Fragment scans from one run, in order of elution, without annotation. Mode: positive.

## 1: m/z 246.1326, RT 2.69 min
strong (>30%): 114.053 115.052 132.100 141.068 159.078 182.115 189.091 204.077 228.120
medium (5-30%): 116.059 131.087 144.054 157.065 187.075 200.127 217.087 221.116 229.120

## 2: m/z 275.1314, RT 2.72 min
strong (>30%): 275.130
medium (5-30%): 130.047 142.029 146.117 147.112 153.090 170.063 171.101 187.087 239.122 244.021 244.115 252.130 255.163 257.131 266.124 267.119 273.167

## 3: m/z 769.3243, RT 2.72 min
strong (>30%): 120.079 769.323
medium (5-30%): 115.050 129.098 144.071 166.085 172.071 177.102 189.098 201.094 211.078 223.106 229.091 274.114 395.193 534.315 766.369 766.874

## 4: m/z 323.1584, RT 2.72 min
strong (>30%): 136.074 164.070 182.080
medium (5-30%): 93.074 122.059 124.075 125.076 153.124 171.095 183.083 191.093 194.127 235.040 246.004 281.121 290.088 308.694 321.135

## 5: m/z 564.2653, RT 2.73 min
strong (>30%): 564.265
medium (5-30%): 129.100 166.083 217.081 226.154 237.123 245.076 321.132 337.103 346.125 355.192 365.133 520.277 555.256
weak (<5%): 265.117 328.116 555.755 562.271

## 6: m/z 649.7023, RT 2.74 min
strong (>30%): 337.103 649.706
medium (5-30%): 136.073 147.074 307.151 335.135 338.103 339.108 365.139 366.149 389.117 542.289 546.286 584.317 646.019 646.336 646.663 647.312

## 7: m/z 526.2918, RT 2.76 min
strong (>30%): 120.080 129.100 147.075 214.118 229.150 260.162 267.157 281.135 283.150 379.254 488.489 526.287
medium (5-30%): 136.073 187.122 209.097 282.141 284.159 337.105

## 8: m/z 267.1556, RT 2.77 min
strong (>30%): 267.155
medium (5-30%): 139.105 141.090 165.089 231.133 249.114 249.150 265.103 265.140
weak (<5%): 105.093 116.958 145.099 148.091 173.094 191.080 204.080 224.049 251.070

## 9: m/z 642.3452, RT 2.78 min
strong (>30%): 642.343
medium (5-30%): 129.098 136.073 141.101 186.123 214.120 215.135 227.102 239.145 246.183 323.151 325.152 341.185 342.130 343.169 455.205 468.243 640.307

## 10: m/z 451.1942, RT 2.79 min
strong (>30%): 120.080 147.041 347.148 348.149 421.185 449.275
medium (5-30%): 161.056 167.070 205.090 211.129 220.091 229.114 279.168 281.101 329.135 345.116 346.134 422.187

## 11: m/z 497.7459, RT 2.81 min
strong (>30%): 181.048 343.101
medium (5-30%): 120.082 123.037 130.063 159.092 171.066 182.052 199.058 215.137 255.019 267.156 325.086 326.098 344.105 495.269 495.948 497.741

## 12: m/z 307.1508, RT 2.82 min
strong (>30%): 185.090 201.121 307.150
medium (5-30%): 167.081 173.128 175.105 181.047 182.047 183.114 191.150 202.121 203.133 229.116 251.123 273.169 280.167 289.148 305.137

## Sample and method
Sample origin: Homo sapiens
Mass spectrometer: maXis
Preparation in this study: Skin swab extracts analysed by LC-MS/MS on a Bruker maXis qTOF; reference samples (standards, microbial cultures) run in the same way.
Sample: material: skin swab
Study: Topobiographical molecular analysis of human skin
